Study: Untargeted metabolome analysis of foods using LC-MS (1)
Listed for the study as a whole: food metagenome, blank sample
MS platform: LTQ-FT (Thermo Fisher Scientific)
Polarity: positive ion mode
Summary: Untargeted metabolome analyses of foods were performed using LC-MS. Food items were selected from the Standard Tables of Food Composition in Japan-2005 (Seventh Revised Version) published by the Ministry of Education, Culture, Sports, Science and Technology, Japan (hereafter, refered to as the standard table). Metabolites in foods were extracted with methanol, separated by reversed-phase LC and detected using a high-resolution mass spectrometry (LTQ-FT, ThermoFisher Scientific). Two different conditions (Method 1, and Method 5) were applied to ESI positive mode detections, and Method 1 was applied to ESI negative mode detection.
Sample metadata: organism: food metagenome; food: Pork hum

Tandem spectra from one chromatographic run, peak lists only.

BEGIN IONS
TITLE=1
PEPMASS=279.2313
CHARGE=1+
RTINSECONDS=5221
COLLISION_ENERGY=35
137.024 18
151.024 18
152.057 10
166.102 12
179.007 12
195.118 12
196.180 14
209.006 11
210.128 16
223.038 11
224.036 30
244.183 59
262.164 100
263.265 35
END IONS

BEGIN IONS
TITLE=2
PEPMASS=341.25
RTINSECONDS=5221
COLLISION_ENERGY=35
172.956 1
192.815 2
245.037 1
247.300 2
259.258 1
299.183 2
323.269 100
END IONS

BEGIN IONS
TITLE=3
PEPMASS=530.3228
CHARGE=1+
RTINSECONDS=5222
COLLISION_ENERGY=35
389.317 100
512.294 5
END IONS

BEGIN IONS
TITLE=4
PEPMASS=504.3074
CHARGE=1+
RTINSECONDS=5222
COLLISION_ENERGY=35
271.231 5
289.213 2
363.363 56
443.294 9
486.226 100
486.883 1
END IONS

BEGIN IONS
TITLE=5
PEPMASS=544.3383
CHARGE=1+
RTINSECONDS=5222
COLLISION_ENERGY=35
184.040 10
185.109 2
268.955 1
361.345 4
441.239 2
527.413 100
528.422 55
END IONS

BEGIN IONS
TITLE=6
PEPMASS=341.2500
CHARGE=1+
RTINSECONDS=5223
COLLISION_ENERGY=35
133.943 3
143.121 3
169.056 3
172.923 3
187.072 3
241.093 4
245.288 3
259.324 2
263.260 2
271.034 3
295.365 2
299.214 3
313.235 2
323.237 100
END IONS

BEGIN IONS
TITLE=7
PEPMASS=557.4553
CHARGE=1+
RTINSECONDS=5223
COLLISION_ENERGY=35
402.359 6
424.186 11
434.500 8
438.349 11
452.439 9
460.530 10
488.418 18
494.478 9
504.570 15
521.352 6
522.523 80
523.558 29
540.514 100
541.627 39
END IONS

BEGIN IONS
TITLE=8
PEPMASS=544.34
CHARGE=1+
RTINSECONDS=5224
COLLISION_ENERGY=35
184.003 14
526.415 100
END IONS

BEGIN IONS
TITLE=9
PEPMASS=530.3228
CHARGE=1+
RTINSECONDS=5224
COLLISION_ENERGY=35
389.331 100
512.276 5
END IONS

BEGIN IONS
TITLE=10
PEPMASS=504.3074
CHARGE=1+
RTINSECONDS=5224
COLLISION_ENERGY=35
263.210 2
289.334 3
363.309 46
443.241 9
461.163 1
486.203 100
486.858 1
END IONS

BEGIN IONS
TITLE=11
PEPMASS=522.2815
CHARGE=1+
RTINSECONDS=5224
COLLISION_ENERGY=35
186.213 3
233.129 1
263.294 4
264.032 2
337.409 6
338.332 18
396.267 1
397.718 1
417.793 11
418.481 3
419.261 1
461.045 1
475.951 2
505.373 100
END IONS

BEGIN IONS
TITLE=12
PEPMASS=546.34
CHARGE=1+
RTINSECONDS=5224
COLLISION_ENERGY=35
184.088 16
184.987 4
186.085 4
287.312 5
436.885 1
441.106 4
441.717 1
485.583 1
526.475 5
527.445 82
528.470 100
529.390 2
END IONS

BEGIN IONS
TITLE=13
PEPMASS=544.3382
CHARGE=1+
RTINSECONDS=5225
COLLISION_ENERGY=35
184.009 14
526.391 100
END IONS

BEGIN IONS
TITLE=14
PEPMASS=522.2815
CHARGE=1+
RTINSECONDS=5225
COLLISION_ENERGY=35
183.986 3
263.166 4
337.331 16
417.079 7
504.186 100
END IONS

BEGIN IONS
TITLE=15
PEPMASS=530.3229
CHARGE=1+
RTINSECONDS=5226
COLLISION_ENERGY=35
389.345 100
512.343 5
END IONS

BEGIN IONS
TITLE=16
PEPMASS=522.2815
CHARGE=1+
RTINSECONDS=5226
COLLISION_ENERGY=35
184.031 2
263.260 3
264.321 5
337.256 7
338.396 24
416.954 2
418.145 6
463.672 1
504.365 25
505.252 100
END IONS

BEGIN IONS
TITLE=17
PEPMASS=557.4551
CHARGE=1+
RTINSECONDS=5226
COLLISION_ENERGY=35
351.430 6
415.467 9
416.471 10
424.338 8
452.499 8
453.411 6
488.471 15
502.573 6
504.663 9
505.596 6
522.530 100
523.596 40
540.454 91
541.521 52
END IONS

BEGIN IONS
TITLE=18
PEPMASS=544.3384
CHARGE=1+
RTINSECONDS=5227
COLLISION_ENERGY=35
184.061 15
269.232 1
526.391 100
END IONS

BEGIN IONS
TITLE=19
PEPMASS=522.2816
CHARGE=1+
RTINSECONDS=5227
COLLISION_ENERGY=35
183.926 5
184.973 2
245.159 2
263.215 8
337.313 21
350.369 2
417.118 9
503.771 28
504.386 100
END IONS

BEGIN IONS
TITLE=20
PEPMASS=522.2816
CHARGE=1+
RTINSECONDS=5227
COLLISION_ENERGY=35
263.130 2
264.217 5
337.378 11
338.316 16
417.153 3
418.234 7
424.467 1
504.349 41
505.277 100
END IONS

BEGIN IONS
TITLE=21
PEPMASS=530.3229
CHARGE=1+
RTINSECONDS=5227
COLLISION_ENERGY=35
358.664 2
389.299 50
390.415 100
470.725 1
512.289 5
513.409 8
END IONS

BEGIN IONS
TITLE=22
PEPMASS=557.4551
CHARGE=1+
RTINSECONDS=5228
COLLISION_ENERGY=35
388.459 10
398.441 4
402.441 8
414.363 5
424.430 11
460.357 6
488.578 7
502.501 6
504.450 13
505.735 5
522.510 100
523.537 28
540.512 97
541.529 38
END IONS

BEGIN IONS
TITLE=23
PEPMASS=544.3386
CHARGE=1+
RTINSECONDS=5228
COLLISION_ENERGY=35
184.002 18
526.389 100
527.433 45
END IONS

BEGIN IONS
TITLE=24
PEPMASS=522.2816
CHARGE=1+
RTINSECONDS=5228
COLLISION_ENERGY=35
184.116 4
263.222 5
337.270 18
417.164 6
504.169 100
END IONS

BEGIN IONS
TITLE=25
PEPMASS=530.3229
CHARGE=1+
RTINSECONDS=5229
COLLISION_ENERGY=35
389.438 65
390.459 100
512.246 5
513.389 7
END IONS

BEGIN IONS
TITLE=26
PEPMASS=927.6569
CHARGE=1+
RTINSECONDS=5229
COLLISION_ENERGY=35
287.020 23
381.753 9
535.272 20
559.638 80
567.433 58
633.996 100
645.657 42
770.381 12
844.499 48
908.988 63
END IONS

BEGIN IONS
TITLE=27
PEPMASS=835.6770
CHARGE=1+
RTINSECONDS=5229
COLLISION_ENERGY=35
449.501 15
501.547 15
577.435 15
581.719 16
629.484 16
651.731 30
665.800 33
719.702 15
723.827 21
763.738 20
765.809 14
799.666 71
817.213 15
817.874 100
END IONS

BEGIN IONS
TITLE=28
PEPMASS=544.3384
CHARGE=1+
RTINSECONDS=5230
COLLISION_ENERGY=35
184.030 17
526.431 100
527.504 38
END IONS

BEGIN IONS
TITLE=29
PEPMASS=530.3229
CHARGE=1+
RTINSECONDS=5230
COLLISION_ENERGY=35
389.339 41
390.341 100
512.261 5
513.291 7
END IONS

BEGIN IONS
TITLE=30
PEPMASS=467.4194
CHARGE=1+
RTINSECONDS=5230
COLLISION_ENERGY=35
293.276 2
362.269 3
408.403 100
END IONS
